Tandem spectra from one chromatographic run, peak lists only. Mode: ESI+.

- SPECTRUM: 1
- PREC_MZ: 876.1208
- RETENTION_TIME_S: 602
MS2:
99.080:14.94%
117.091:21.90%
157.123:19.37%
235.158:17.47%
583.400:12.42%
849.577:15.37%
855.604:27.59%
872.581:52.00%
872.958:11.79%
873.079:57.28%
873.604:100.00%
874.101:71.78%
874.613:34.52%
876.118:58.94%

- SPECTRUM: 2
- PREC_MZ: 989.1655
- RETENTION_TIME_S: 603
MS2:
87.043:8.52%
233.174:2.02%
337.102:1.99%
447.298:2.19%
965.657:4.70%
966.157:6.15%
966.663:4.18%
984.730:1.94%
985.216:2.95%
986.183:18.76%
986.685:24.96%
987.198:18.65%
987.443:2.21%
989.165:100.00%

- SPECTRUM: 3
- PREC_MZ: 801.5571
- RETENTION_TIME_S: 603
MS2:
87.042:100.00%
229.142:46.24%
261.162:41.93%
338.098:48.37%
597.393:46.24%
649.422:45.15%
684.418:42.98%
783.817:73.09%
784.203:72.00%
798.192:55.90%
798.887:64.51%
799.543:80.61%
799.899:40.85%
801.558:78.44%

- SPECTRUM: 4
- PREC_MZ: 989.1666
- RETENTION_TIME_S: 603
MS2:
81.032:2.69%
87.043:9.89%
117.091:2.21%
937.134:2.45%
965.658:6.25%
966.158:5.61%
966.662:2.50%
967.156:2.56%
986.087:2.27%
986.185:24.00%
986.571:2.14%
986.681:26.29%
987.191:24.99%
989.164:100.00%

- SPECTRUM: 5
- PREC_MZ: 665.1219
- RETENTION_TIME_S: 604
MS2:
81.030:74.27%
87.043:100.00%
175.128:30.91%
186.125:65.67%
229.139:28.76%
234.183:39.92%
248.168:32.62%
258.161:44.63%
267.175:54.49%
291.221:30.05%
389.257:40.77%
662.447:28.76%
663.458:84.96%
665.124:49.78%

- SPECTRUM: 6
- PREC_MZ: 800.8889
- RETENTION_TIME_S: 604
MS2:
81.031:33.11%
87.044:100.00%
157.121:50.68%
200.120:40.14%
261.165:34.50%
311.195:34.50%
650.791:28.88%
662.470:30.27%
783.869:29.57%
796.527:61.28%
797.516:32.40%
798.893:48.58%
799.228:66.21%
800.892:72.56%

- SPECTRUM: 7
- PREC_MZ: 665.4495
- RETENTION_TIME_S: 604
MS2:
81.031:98.68%
87.044:96.00%
99.079:60.64%
117.091:88.67%
175.130:67.33%
215.143:56.69%
229.138:73.34%
244.165:70.02%
273.195:65.33%
316.208:68.02%
660.817:53.32%
661.952:54.69%
663.465:91.99%
665.458:100.00%

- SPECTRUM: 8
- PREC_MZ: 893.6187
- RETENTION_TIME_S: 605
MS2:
87.046:7.61%
101.097:10.15%
229.146:6.12%
447.282:9.25%
563.389:5.97%
661.456:5.82%
841.892:9.25%
842.247:7.46%
842.576:8.06%
850.340:5.97%
890.269:9.41%
891.154:11.19%
891.642:12.99%
893.619:100.00%

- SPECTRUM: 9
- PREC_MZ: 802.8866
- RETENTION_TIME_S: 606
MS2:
87.044:24.18%
229.142:19.77%
255.166:12.79%
331.216:16.04%
337.104:23.95%
670.473:15.81%
778.504:12.32%
783.542:23.50%
799.914:15.59%
800.060:14.19%
800.541:32.56%
800.883:60.23%
801.223:79.53%
802.879:100.00%

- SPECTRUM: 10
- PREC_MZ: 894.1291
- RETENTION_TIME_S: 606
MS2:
87.049:11.26%
99.079:18.13%
101.100:7.92%
115.076:10.63%
667.104:11.67%
816.045:8.75%
841.592:18.13%
841.921:15.64%
872.589:8.96%
890.940:8.75%
891.149:26.68%
891.652:13.75%
892.152:12.72%
894.125:100.00%

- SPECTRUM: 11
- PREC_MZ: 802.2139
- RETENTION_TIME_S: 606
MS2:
87.045:53.83%
101.095:13.46%
117.089:11.42%
261.173:13.20%
422.289:11.42%
603.737:13.46%
783.530:19.29%
795.557:10.92%
799.199:14.47%
799.578:25.14%
799.690:18.28%
799.904:14.47%
800.560:49.76%
802.211:100.00%

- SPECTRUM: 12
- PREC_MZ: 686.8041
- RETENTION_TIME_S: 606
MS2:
81.031:18.14%
117.092:27.39%
157.124:19.62%
215.076:14.44%
215.143:15.19%
233.171:19.26%
389.249:15.19%
447.292:13.70%
583.883:15.19%
683.472:16.66%
683.567:14.81%
683.937:15.92%
685.160:27.39%
686.803:100.00%

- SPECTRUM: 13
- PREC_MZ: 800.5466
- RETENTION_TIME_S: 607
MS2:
81.029:45.75%
87.044:100.00%
117.088:55.32%
200.116:95.75%
244.174:42.55%
291.180:65.97%
360.263:40.43%
399.231:68.06%
553.849:40.43%
554.513:40.43%
650.434:51.08%
742.342:39.35%
772.320:38.31%
800.545:89.35%

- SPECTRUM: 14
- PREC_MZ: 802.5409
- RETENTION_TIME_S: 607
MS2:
81.030:7.87%
87.044:15.25%
255.163:10.55%
371.241:8.71%
554.396:9.55%
782.849:7.54%
783.528:9.55%
783.890:10.22%
784.199:9.72%
799.530:16.75%
800.547:19.43%
800.830:8.04%
800.884:24.79%
802.537:100.00%

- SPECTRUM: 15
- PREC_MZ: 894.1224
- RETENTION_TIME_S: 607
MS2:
87.044:9.51%
99.079:7.14%
157.118:6.15%
186.114:8.53%
229.138:6.43%
417.251:7.14%
783.896:6.43%
796.562:6.85%
816.068:6.29%
841.916:9.79%
842.238:7.83%
891.158:10.63%
891.637:20.98%
894.123:100.00%

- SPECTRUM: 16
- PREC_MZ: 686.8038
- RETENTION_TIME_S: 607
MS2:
97.064:11.40%
101.069:10.97%
117.086:13.34%
175.133:19.36%
186.125:11.40%
200.122:9.47%
244.183:10.33%
429.278:9.68%
543.861:10.33%
667.803:9.47%
683.435:12.48%
684.384:10.75%
684.461:23.88%
686.796:100.00%

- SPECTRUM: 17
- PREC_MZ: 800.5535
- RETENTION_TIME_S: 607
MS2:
81.030:27.11%
87.045:52.40%
200.125:29.51%
201.124:34.93%
233.165:25.30%
258.164:22.89%
337.101:37.33%
345.225:30.71%
422.785:30.10%
488.329:23.48%
777.002:26.50%
793.046:25.30%
798.904:69.27%
800.542:100.00%

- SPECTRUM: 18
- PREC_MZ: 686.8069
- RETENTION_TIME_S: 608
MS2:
117.094:10.33%
159.100:10.12%
175.132:8.06%
291.231:8.06%
331.217:8.06%
365.138:10.54%
469.328:9.92%
667.790:13.84%
676.205:10.12%
683.458:10.33%
683.948:8.68%
684.477:15.50%
684.800:19.22%
686.803:100.00%

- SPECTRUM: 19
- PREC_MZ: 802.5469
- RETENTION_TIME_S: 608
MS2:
87.043:16.48%
99.078:6.63%
233.172:8.70%
287.184:6.98%
441.311:6.87%
670.448:6.06%
783.541:6.18%
783.866:12.36%
799.233:5.83%
799.474:6.87%
799.527:9.16%
800.557:23.68%
800.886:39.48%
802.541:100.00%

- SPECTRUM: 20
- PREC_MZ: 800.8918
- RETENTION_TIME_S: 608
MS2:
81.031:40.23%
87.044:51.17%
200.121:36.21%
203.123:26.44%
229.118:33.34%
258.164:34.49%
402.025:33.34%
409.258:32.77%
503.316:33.92%
531.450:26.44%
783.572:32.77%
792.625:25.29%
798.538:29.90%
800.892:100.00%

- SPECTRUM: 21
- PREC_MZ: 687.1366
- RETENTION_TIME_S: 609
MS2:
87.041:5.30%
117.090:12.28%
248.158:5.06%
279.728:4.09%
545.370:5.62%
628.755:4.17%
641.420:4.17%
680.808:4.74%
684.462:4.65%
685.141:11.08%
685.360:7.14%
685.439:100.00%
687.137:88.43%

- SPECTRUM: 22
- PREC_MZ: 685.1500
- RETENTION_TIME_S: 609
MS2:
117.092:65.49%
176.140:51.20%
215.143:66.68%
233.176:100.00%
244.162:67.88%
293.200:59.55%
337.104:86.94%
361.230:52.40%
367.137:55.96%
368.150:57.16%
438.290:63.09%
554.869:55.96%
683.412:63.09%
683.448:76.21%

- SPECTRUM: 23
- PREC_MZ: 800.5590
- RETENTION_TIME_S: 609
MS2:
81.031:45.06%
87.043:41.36%
117.091:37.67%
200.123:30.87%
226.951:30.26%
258.161:30.87%
417.242:27.79%
487.326:30.87%
720.191:29.02%
753.576:33.95%
795.553:32.10%
797.564:32.73%
798.913:53.10%
800.548:100.00%

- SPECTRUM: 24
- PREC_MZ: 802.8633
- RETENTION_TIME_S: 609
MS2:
87.045:17.11%
186.121:8.76%
258.164:7.95%
429.285:6.34%
661.290:6.60%
684.459:10.64%
759.518:6.34%
799.219:7.95%
799.557:8.76%
800.564:34.91%
800.879:33.69%
801.225:19.54%
801.345:8.49%
802.873:100.00%

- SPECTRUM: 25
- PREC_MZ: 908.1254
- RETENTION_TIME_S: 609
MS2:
88.044:11.94%
582.094:11.94%
657.201:11.61%
721.380:13.55%
863.592:13.87%
884.631:16.13%
903.647:15.48%
905.098:13.22%
905.159:14.52%
905.305:17.10%
905.630:21.62%
905.946:21.95%
906.138:16.46%
908.125:100.00%

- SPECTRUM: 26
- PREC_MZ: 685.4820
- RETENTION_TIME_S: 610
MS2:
87.042:28.69%
115.077:26.89%
117.091:100.00%
157.121:21.97%
198.115:22.42%
212.981:23.77%
215.143:32.72%
233.179:25.10%
247.831:32.72%
273.188:39.43%
291.218:23.30%
337.109:43.94%
666.762:22.86%
679.481:27.80%

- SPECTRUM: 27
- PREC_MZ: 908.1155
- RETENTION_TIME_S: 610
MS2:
87.043:7.77%
467.809:9.96%
525.344:11.76%
841.611:7.37%
849.562:10.75%
863.562:18.53%
885.120:12.55%
899.629:9.16%
903.604:8.97%
904.127:9.96%
905.149:22.11%
905.564:7.57%
905.640:27.10%
908.121:100.00%

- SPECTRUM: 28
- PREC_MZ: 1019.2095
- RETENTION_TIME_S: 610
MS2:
87.041:8.32%
104.119:6.62%
420.777:7.18%
802.866:11.53%
919.296:10.21%
954.861:6.81%
995.535:6.81%
1015.207:8.13%
1015.716:11.53%
1016.220:32.52%
1016.726:9.64%
1016.761:9.08%
1017.680:55.37%
1019.199:100.00%

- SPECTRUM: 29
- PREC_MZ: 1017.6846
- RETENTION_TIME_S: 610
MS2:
87.043:16.46%
175.132:7.41%
480.012:7.20%
931.618:12.14%
994.668:7.82%
995.143:7.41%
996.194:8.64%
1013.741:7.82%
1015.228:11.52%
1015.644:7.61%
1015.713:16.66%
1015.772:11.73%
1016.178:11.73%
1017.689:100.00%

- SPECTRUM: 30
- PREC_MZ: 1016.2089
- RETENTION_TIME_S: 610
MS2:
191.901:46.59%
359.162:41.09%
631.026:50.70%
670.422:41.09%
680.524:46.59%
781.287:47.95%
802.858:46.59%
894.124:39.74%
904.941:41.09%
932.158:52.05%
957.992:42.48%
977.991:43.84%
1014.032:45.20%
1016.210:100.00%

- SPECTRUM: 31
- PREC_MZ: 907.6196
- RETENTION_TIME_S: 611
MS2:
99.081:9.16%
157.123:8.97%
233.182:8.20%
836.564:11.84%
863.571:11.45%
884.608:13.55%
903.134:16.41%
903.635:29.01%
904.129:13.17%
904.556:8.20%
904.632:23.48%
905.144:31.13%
905.641:43.52%
907.621:100.00%

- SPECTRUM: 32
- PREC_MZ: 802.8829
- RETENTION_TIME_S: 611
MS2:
87.044:32.26%
117.092:16.64%
229.138:10.07%
233.170:9.34%
257.169:6.57%
531.309:7.00%
554.372:7.74%
795.899:6.57%
800.559:24.08%
800.889:29.48%
800.943:6.86%
801.008:7.59%
801.225:44.09%
802.878:100.00%

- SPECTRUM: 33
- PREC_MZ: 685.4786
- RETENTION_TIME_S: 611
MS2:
81.032:49.68%
87.044:66.43%
117.091:100.00%
175.130:38.05%
229.158:36.13%
233.175:32.25%
247.827:63.21%
273.196:41.30%
291.209:32.25%
313.199:46.46%
331.221:37.40%
365.135:40.66%
545.872:37.40%
683.439:85.18%

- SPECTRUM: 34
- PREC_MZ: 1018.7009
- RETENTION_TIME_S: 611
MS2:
87.042:9.51%
115.076:8.45%
568.990:4.69%
823.546:5.16%
988.645:7.04%
989.669:10.80%
995.191:5.05%
1001.523:4.58%
1015.218:11.51%
1015.718:21.48%
1016.070:5.16%
1016.206:28.64%
1016.740:8.57%
1018.705:100.00%

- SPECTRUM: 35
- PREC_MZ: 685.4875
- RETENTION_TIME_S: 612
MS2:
87.043:49.42%
115.075:38.26%
117.091:100.00%
175.134:51.01%
186.124:62.17%
200.117:30.29%
215.150:26.69%
244.167:35.87%
291.215:27.50%
365.131:23.11%
380.754:22.71%
389.270:20.72%
681.670:25.90%
683.478:20.72%

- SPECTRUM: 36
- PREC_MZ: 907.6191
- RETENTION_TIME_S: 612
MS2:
99.077:12.74%
117.090:13.94%
242.285:8.97%
393.906:11.16%
686.476:9.16%
808.585:9.36%
884.608:10.56%
885.627:11.95%
902.624:10.56%
903.628:30.88%
904.159:14.15%
905.149:36.65%
905.643:44.43%
907.625:100.00%

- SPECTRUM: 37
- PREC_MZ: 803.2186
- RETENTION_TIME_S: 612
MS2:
87.045:19.85%
229.137:11.29%
261.174:9.47%
345.229:13.48%
365.131:8.92%
597.893:8.56%
750.519:9.83%
787.864:9.29%
799.593:14.75%
800.554:43.51%
800.891:60.64%
801.228:46.06%
801.563:55.00%
803.212:100.00%

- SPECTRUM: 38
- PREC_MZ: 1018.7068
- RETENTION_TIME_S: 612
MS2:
81.030:5.35%
261.171:5.00%
291.219:6.03%
945.448:4.89%
994.686:8.99%
995.189:6.37%
995.707:5.23%
1015.053:7.28%
1015.209:8.19%
1015.708:19.91%
1016.218:30.27%
1016.748:16.83%
1017.168:5.91%
1018.704:100.00%

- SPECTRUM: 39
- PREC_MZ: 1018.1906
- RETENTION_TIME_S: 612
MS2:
87.045:9.77%
175.134:3.45%
186.122:3.88%
233.182:3.62%
994.690:5.81%
995.198:3.71%
995.680:4.21%
1014.252:5.56%
1014.974:3.45%
1015.207:36.06%
1015.702:23.75%
1016.013:3.88%
1016.235:16.43%
1018.184:100.00%

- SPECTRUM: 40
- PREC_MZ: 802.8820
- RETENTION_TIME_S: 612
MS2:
87.045:24.16%
99.080:8.36%
117.093:9.64%
438.316:6.94%
621.425:9.13%
783.524:6.17%
799.237:8.36%
799.533:8.99%
800.570:15.29%
800.885:29.43%
801.052:8.10%
801.202:14.65%
801.243:16.71%
802.875:100.00%

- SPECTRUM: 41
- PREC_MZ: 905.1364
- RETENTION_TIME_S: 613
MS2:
99.080:12.63%
157.118:14.51%
736.043:11.29%
881.278:13.71%
884.605:16.93%
885.120:25.27%
885.614:12.37%
901.599:84.96%
902.100:66.94%
902.620:100.00%
903.132:72.31%
903.521:16.66%
903.629:45.97%
905.146:47.05%

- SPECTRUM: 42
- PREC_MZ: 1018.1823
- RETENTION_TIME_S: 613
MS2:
87.045:4.50%
115.073:2.27%
117.092:2.41%
313.197:2.83%
457.294:2.60%
994.676:5.42%
995.178:6.26%
995.693:2.78%
1013.702:2.32%
1015.107:3.80%
1015.214:22.49%
1015.706:15.39%
1016.212:18.26%
1018.186:100.00%

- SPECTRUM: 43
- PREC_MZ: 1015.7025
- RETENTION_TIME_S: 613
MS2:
87.043:69.19%
117.094:20.07%
135.098:16.61%
233.174:15.58%
255.165:15.58%
338.115:18.69%
389.244:20.07%
994.676:19.37%
995.198:22.14%
995.668:29.42%
1011.783:15.22%
1012.727:34.25%
1013.229:28.03%
1015.710:100.00%

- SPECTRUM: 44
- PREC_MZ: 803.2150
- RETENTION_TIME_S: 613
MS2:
87.042:19.87%
200.125:7.95%
316.201:6.75%
371.245:6.89%
759.516:8.74%
799.231:7.42%
799.583:13.78%
800.235:7.95%
800.551:58.95%
800.651:7.02%
800.885:32.19%
801.216:42.24%
801.562:44.25%
803.223:100.00%

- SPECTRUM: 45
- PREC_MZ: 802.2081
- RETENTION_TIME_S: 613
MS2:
87.044:11.88%
175.130:7.53%
203.123:6.74%
226.953:6.87%
233.174:8.85%
287.190:7.92%
389.249:6.60%
475.287:7.79%
625.116:7.40%
670.443:6.60%
799.241:8.85%
800.400:8.59%
800.545:46.10%
802.208:100.00%

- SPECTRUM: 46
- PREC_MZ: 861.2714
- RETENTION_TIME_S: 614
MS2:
87.042:10.99%
519.773:9.75%
571.387:10.64%
670.954:11.35%
728.995:9.40%
803.223:11.35%
803.540:11.35%
854.594:11.52%
857.616:17.20%
858.600:14.37%
858.932:45.56%
859.271:28.74%
859.611:27.29%
861.266:100.00%

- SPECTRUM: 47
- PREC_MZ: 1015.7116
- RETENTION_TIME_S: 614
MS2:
87.042:35.50%
200.123:12.56%
255.155:17.14%
313.199:17.63%
337.103:13.76%
417.251:12.56%
994.680:32.84%
995.182:42.75%
995.682:26.81%
1012.712:29.46%
1012.770:17.63%
1013.233:27.06%
1013.738:22.22%
1015.704:100.00%

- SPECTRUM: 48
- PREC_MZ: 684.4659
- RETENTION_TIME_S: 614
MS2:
81.031:54.77%
87.043:98.38%
117.093:64.37%
175.132:40.40%
186.127:50.39%
215.145:56.00%
244.165:39.20%
273.192:33.59%
286.854:27.19%
287.185:42.79%
313.194:26.40%
339.109:27.61%
366.140:34.79%
684.467:100.00%

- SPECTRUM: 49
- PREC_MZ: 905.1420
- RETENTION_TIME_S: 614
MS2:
87.043:38.11%
98.117:14.00%
885.621:17.59%
900.588:16.94%
901.320:16.28%
901.523:15.64%
901.610:57.96%
901.744:19.87%
902.111:91.85%
902.616:96.44%
902.754:17.59%
903.117:84.38%
903.636:100.00%
905.143:66.11%

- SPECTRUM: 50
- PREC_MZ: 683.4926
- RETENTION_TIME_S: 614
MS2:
87.044:53.96%
117.090:41.36%
175.132:24.10%
215.143:30.49%
229.144:19.62%
337.104:29.42%
338.104:26.44%
365.138:86.13%
366.141:100.00%
439.204:20.47%
663.461:27.71%
680.456:18.98%
680.722:21.75%
680.966:24.73%

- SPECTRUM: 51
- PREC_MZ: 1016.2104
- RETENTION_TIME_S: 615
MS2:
81.031:26.92%
87.044:96.16%
203.124:14.10%
261.169:16.35%
371.241:16.99%
475.284:16.67%
851.546:20.19%
994.674:41.02%
995.188:61.51%
995.659:26.28%
996.216:14.10%
1012.730:32.37%
1013.230:20.83%
1016.207:100.00%

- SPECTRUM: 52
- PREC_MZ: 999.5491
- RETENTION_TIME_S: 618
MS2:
337.104:100.00%
338.107:19.42%
685.434:15.47%
686.441:6.52%

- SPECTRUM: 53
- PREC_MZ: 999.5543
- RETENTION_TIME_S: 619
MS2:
337.104:100.00%
338.106:20.06%
685.435:16.97%
686.439:7.07%

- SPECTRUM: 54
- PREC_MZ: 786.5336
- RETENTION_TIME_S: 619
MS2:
123.090:15.16%
124.086:100.00%
125.084:6.95%
244.167:5.17%
740.023:4.74%
782.865:16.00%
783.201:9.40%
783.534:35.91%
783.875:29.22%
784.033:5.00%
784.212:28.44%
784.543:15.08%
784.889:7.20%
786.540:31.84%

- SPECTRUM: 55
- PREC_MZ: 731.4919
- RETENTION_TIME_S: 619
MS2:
685.433:7.65%
686.367:4.28%
686.438:92.72%
687.442:100.00%
688.450:20.10%
689.451:8.03%
727.469:7.42%
727.988:18.96%
728.384:4.89%
728.492:20.03%
728.999:23.17%
729.516:4.51%
729.633:4.59%
729.815:5.43%

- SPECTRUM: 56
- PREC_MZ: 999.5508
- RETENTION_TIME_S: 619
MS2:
337.105:100.00%
338.108:20.68%
685.436:12.31%
686.439:5.41%

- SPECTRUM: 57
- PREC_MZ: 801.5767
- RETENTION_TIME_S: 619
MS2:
81.030:78.97%
87.044:90.44%
99.082:33.11%
115.075:43.31%
117.090:37.57%
203.127:36.95%
206.140:33.11%
438.288:38.86%
612.920:36.95%
737.495:33.75%
797.508:32.48%
799.564:45.85%
799.915:46.47%
801.571:100.00%

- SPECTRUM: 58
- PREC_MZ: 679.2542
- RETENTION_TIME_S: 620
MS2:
337.104:68.95%
338.107:9.85%
365.134:100.00%
366.140:17.92%
383.143:8.83%
439.199:13.51%
495.264:38.79%
496.273:10.28%
551.325:25.20%
552.333:7.59%
607.390:20.18%
663.456:50.59%
664.461:19.10%
677.413:26.00%

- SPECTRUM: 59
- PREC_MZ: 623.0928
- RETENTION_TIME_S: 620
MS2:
284.295:9.14%
337.096:10.28%
338.098:9.72%
552.978:10.28%
574.361:15.43%
590.925:10.57%
619.326:12.29%
619.370:19.43%
620.308:9.43%
620.378:32.28%
620.440:28.86%
621.362:23.72%
621.425:31.15%
623.097:100.00%

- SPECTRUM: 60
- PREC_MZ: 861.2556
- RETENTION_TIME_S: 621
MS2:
87.045:9.94%
196.170:5.07%
467.319:5.91%
574.385:5.25%
583.406:7.41%
803.545:10.69%
854.594:8.44%
857.511:5.35%
857.606:6.19%
858.605:13.04%
858.917:5.63%
859.279:9.75%
859.607:21.86%
861.264:100.00%

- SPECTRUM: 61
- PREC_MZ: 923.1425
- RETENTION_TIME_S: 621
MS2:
247.933:20.34%
321.931:20.68%
565.950:23.74%
677.967:50.17%
685.440:24.07%
789.990:29.16%
918.979:95.29%
919.306:77.29%
919.645:100.00%
919.962:19.32%
919.995:25.09%
920.668:46.79%
921.611:41.37%
923.148:89.50%

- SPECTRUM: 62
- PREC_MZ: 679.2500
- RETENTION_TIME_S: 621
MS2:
337.103:64.99%
338.103:6.46%
365.135:100.00%
366.140:23.63%
383.143:11.40%
439.204:15.31%
495.263:18.54%
496.270:7.14%
551.327:16.05%
607.396:18.69%
608.394:5.87%
663.455:30.03%
664.462:17.27%
677.407:27.10%

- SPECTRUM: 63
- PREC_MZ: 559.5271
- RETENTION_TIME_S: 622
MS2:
87.045:56.70%
90.972:43.30%
158.965:82.46%
174.945:30.94%
214.975:36.10%
337.100:49.50%
348.089:29.90%
466.884:42.28%
476.992:32.98%
515.324:100.00%
517.344:29.90%
539.430:32.98%
556.370:71.15%
557.433:57.75%

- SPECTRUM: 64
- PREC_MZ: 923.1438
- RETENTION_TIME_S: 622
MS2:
247.933:6.91%
321.920:16.90%
677.966:21.67%
789.979:11.52%
843.559:7.22%
918.979:17.67%
919.305:59.61%
919.650:60.36%
919.972:23.50%
920.164:15.05%
920.317:17.05%
920.665:31.18%
921.608:16.75%
923.143:100.00%

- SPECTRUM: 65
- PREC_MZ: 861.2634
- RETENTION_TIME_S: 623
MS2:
438.296:8.67%
554.370:5.81%
795.555:7.55%
802.215:6.94%
802.887:7.14%
803.429:6.43%
803.561:7.25%
853.583:8.06%
858.288:6.94%
858.617:9.49%
858.941:6.53%
859.297:18.16%
859.629:24.08%
861.261:100.00%

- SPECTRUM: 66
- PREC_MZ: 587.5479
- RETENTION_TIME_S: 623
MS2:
217.101:3.85%
219.933:3.34%
268.953:4.36%
303.132:3.85%
337.107:5.91%
352.807:5.01%
352.918:3.85%
411.019:3.59%
527.077:3.34%
544.239:3.85%
552.121:3.47%
584.882:4.24%
585.927:3.72%
587.548:100.00%

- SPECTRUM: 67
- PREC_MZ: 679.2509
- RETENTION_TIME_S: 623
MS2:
327.075:5.25%
337.102:47.44%
338.110:6.84%
365.133:100.00%
366.138:22.20%
383.139:10.50%
439.206:11.00%
495.261:9.14%
496.265:4.92%
551.330:8.48%
607.387:11.71%
663.449:22.49%
664.454:12.96%
677.404:33.20%

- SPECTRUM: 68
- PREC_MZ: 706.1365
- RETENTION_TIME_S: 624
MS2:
117.091:6.90%
175.131:7.00%
200.120:9.82%
247.825:8.78%
258.161:5.64%
337.104:8.67%
365.133:100.00%
366.139:27.17%
367.145:5.75%
607.399:5.85%
703.817:11.39%
704.145:9.72%
704.472:13.79%
706.141:85.16%

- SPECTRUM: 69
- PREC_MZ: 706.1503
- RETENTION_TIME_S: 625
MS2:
87.044:8.42%
117.092:8.08%
229.140:4.42%
247.828:5.04%
295.862:8.70%
306.207:5.39%
365.089:4.97%
365.137:100.00%
366.140:20.79%
703.524:4.14%
703.827:7.39%
704.153:19.89%
704.480:17.82%
706.149:75.49%

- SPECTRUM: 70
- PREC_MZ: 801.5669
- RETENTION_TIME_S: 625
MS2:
87.046:18.23%
101.093:20.37%
175.134:16.36%
244.167:18.23%
291.212:15.28%
487.316:17.43%
496.337:20.64%
554.876:15.55%
555.384:19.57%
612.410:16.89%
795.554:24.67%
797.558:17.43%
798.198:15.28%
801.567:100.00%

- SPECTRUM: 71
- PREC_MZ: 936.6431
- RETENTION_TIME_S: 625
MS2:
101.096:8.86%
735.479:10.15%
803.247:8.86%
913.619:9.29%
914.141:9.72%
914.640:11.44%
932.099:14.26%
932.154:9.94%
932.645:28.08%
933.168:10.37%
934.149:10.37%
934.187:13.39%
934.666:50.98%
936.634:100.00%

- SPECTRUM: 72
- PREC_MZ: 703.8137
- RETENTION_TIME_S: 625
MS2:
117.092:19.49%
215.144:10.00%
258.157:16.00%
316.205:18.66%
365.094:11.17%
365.138:100.00%
366.142:20.67%
441.302:10.67%
690.480:11.66%
699.984:13.17%
700.469:12.00%
700.504:10.67%
702.147:9.17%
703.815:25.17%

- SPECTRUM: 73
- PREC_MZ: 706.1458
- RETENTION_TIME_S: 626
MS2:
81.032:9.66%
87.044:12.61%
200.125:6.87%
203.130:6.30%
226.953:6.95%
248.172:6.54%
258.168:6.62%
365.136:100.00%
366.140:12.37%
367.144:6.70%
703.811:12.61%
704.153:14.05%
704.485:28.74%
706.146:91.31%

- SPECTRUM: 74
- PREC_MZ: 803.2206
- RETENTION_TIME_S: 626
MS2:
99.083:3.48%
117.091:5.19%
438.287:3.94%
447.286:4.15%
496.333:4.41%
525.351:3.94%
554.362:3.42%
612.915:4.57%
621.413:4.20%
737.503:4.31%
800.549:11.41%
801.229:15.30%
801.572:20.90%
803.223:100.00%

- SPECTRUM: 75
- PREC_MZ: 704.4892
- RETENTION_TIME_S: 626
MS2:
87.043:31.35%
175.135:5.59%
203.121:8.09%
287.186:9.01%
337.109:7.53%
365.135:100.00%
412.265:6.84%
690.469:6.84%
701.392:7.64%
701.460:8.21%
702.493:7.07%
702.608:5.47%
702.826:12.77%
704.488:21.89%

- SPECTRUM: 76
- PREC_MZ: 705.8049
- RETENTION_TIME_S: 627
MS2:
87.042:17.42%
117.091:9.51%
175.132:9.12%
203.129:6.02%
215.142:10.64%
287.196:6.59%
337.103:7.81%
365.134:97.70%
366.136:13.83%
367.147:6.49%
702.496:6.78%
703.818:15.72%
704.145:26.73%
705.801:100.00%

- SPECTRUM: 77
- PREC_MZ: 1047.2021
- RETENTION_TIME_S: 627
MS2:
87.042:12.22%
175.129:3.13%
530.355:3.65%
765.470:2.98%
841.071:2.76%
1000.178:2.91%
1018.162:2.83%
1024.209:3.65%
1024.690:4.32%
1043.262:2.98%
1044.225:16.02%
1044.728:10.58%
1045.233:14.31%
1047.204:100.00%

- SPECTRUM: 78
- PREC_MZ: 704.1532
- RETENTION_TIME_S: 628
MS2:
81.031:16.53%
87.043:23.50%
117.091:22.31%
175.132:9.33%
233.178:9.56%
337.102:7.09%
365.135:100.00%
366.132:9.33%
487.328:8.15%
559.507:10.03%
700.498:7.44%
701.619:7.09%
702.507:14.99%
704.149:28.44%

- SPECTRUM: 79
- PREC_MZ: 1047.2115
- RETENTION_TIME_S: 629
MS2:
87.043:9.89%
99.079:3.32%
203.111:3.40%
667.439:3.10%
959.630:2.95%
1023.713:3.84%
1024.214:6.05%
1038.886:2.73%
1044.153:3.17%
1044.231:24.94%
1044.313:6.35%
1044.716:20.67%
1045.231:27.02%
1047.204:100.00%

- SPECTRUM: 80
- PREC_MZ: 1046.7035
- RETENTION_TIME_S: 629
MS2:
81.032:3.34%
87.044:5.31%
145.088:3.20%
287.180:3.61%
337.103:3.20%
429.299:3.40%
472.312:3.00%
533.334:2.93%
1023.705:5.38%
1024.203:6.87%
1024.707:7.21%
1044.232:23.22%
1044.717:17.09%
1046.705:100.00%

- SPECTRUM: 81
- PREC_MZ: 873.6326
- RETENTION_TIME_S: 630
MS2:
337.098:5.51%
559.463:8.93%
559.519:100.00%
560.519:49.58%
561.519:11.60%
803.233:4.26%
870.581:4.59%
870.947:6.01%
871.129:5.18%

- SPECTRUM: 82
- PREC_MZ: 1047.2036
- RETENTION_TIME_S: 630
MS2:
81.032:3.05%
87.045:7.18%
117.090:2.35%
960.665:2.35%
1023.724:3.99%
1024.019:2.72%
1024.184:2.68%
1024.708:3.99%
1026.219:2.40%
1044.148:3.15%
1044.228:14.56%
1044.723:18.98%
1045.236:16.35%
1047.198:100.00%

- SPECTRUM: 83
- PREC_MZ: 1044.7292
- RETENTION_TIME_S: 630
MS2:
87.042:21.69%
99.078:11.27%
175.136:13.81%
284.703:14.37%
341.192:19.71%
995.173:14.93%
1005.023:11.55%
1023.692:38.87%
1024.203:34.94%
1024.703:32.10%
1025.197:21.97%
1041.756:24.23%
1042.756:36.06%
1044.733:100.00%

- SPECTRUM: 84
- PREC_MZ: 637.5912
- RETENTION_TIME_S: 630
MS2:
87.040:6.41%
101.070:100.00%
158.965:5.98%
206.144:6.12%
267.176:5.54%
282.282:19.24%
284.265:6.41%
311.300:5.25%
324.987:5.54%
337.102:8.75%
537.538:15.31%
538.534:11.66%
634.438:5.69%
635.554:9.77%

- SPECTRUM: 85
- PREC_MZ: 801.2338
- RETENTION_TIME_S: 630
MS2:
81.030:36.33%
87.043:25.40%
117.092:34.07%
157.122:26.68%
166.128:27.32%
175.134:24.11%
233.175:33.75%
325.218:53.03%
467.305:43.70%
505.336:25.40%
679.452:31.50%
795.551:21.85%
799.490:26.36%
801.234:100.00%

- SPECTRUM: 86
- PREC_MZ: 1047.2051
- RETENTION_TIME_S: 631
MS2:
87.043:7.49%
203.129:5.40%
1023.716:5.86%
1024.215:7.23%
1024.713:7.44%
1025.206:3.21%
1044.225:20.58%
1044.317:3.01%
1044.593:3.16%
1044.659:3.57%
1044.729:17.73%
1045.235:17.58%
1045.547:3.11%
1047.210:100.00%

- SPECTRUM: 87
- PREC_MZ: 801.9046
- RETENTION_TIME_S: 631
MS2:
117.088:34.69%
186.123:38.31%
313.196:29.04%
389.245:27.42%
447.297:26.63%
496.316:39.53%
525.348:47.17%
582.395:26.63%
679.463:46.79%
706.499:36.30%
795.544:28.64%
795.887:33.48%
800.255:31.06%
801.905:100.00%

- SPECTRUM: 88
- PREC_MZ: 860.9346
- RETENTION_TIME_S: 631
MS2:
117.089:8.29%
305.874:6.77%
313.205:6.53%
559.526:7.25%
560.525:6.29%
583.393:9.00%
612.408:6.29%
795.542:6.61%
802.893:14.34%
803.215:11.71%
853.587:6.85%
858.308:6.77%
859.275:16.81%
860.929:100.00%

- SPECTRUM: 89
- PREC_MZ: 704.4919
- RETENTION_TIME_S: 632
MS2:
81.032:20.26%
87.043:40.67%
117.091:22.68%
175.133:11.27%
186.128:8.45%
233.175:18.92%
255.162:9.66%
306.199:10.74%
337.102:15.31%
365.136:100.00%
505.352:8.99%
702.169:17.85%
702.843:10.87%
704.492:34.62%

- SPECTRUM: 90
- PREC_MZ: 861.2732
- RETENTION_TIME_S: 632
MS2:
175.138:4.03%
389.252:3.78%
409.265:3.53%
447.304:3.78%
583.397:5.42%
612.918:4.62%
795.541:5.22%
803.226:6.96%
803.555:4.18%
857.628:3.78%
858.614:3.83%
859.278:11.19%
859.611:18.40%
861.265:100.00%

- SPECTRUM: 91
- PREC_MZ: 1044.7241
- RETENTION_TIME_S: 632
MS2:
81.030:24.76%
87.003:31.70%
87.045:86.65%
117.092:38.14%
291.213:22.78%
1001.197:24.76%
1023.693:36.65%
1024.178:20.80%
1024.727:23.27%
1040.208:18.82%
1041.762:35.66%
1042.233:18.82%
1042.751:19.80%
1044.717:100.00%

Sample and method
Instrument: maXis
Study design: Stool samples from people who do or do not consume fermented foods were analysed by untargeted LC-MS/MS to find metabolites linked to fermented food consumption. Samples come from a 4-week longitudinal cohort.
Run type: blank
Study: Danone fermentation study
